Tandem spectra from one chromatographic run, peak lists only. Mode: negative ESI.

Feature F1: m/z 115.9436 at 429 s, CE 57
peaks = [(73.0297, 6), (98.0246, 7), (99.9259, 100)]

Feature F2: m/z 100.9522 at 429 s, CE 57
peaks = [(99.9056, 2), (99.9259, 100), (100.9258, 4), (100.9336, 4)]

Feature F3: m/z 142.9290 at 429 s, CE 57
peaks = [(91.0451, 6), (97.9314, 12), (99.9255, 11), (113.9263, 100)]

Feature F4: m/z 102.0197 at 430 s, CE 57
peaks = [(99.9258, 100), (102.0194, 24)]

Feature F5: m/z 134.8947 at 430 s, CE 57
peaks = [(99.9258, 24), (134.8947, 100)]

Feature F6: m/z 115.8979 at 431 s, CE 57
peaks = [(65.9651, 3), (73.0295, 7), (98.0246, 7), (99.9259, 100)]

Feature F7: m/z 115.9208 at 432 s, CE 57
peaks = [(72.0455, 6), (73.0296, 6), (98.0248, 5), (99.9258, 100), (115.9207, 33)]

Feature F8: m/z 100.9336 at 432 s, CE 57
peaks = [(59.0830, 12), (100.9337, 100)]

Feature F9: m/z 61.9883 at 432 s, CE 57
peaks = [(61.9883, 100)]

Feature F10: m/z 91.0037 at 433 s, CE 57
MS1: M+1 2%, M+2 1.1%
peaks = [(64.8607, 100), (77.6103, 71)]

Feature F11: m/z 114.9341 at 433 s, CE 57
peaks = [(59.0788, 3), (97.9313, 69), (98.0248, 9), (99.9259, 62), (104.8782, 4), (104.8870, 4), (104.8952, 5), (114.9340, 100)]

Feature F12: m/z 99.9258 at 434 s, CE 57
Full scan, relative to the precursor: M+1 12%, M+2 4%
peaks = [(99.9259, 100)]

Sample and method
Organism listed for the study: Eggerthella lenta
Acquired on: Thermo Q Exactive HF hybrid Orbitrap
Sample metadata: time point: TP3; chromatography: HILIC; ACQUITY UPLC BEH Amide (150 x 2.1mm,1.7um); sample: HR_c_TP3i_2
Data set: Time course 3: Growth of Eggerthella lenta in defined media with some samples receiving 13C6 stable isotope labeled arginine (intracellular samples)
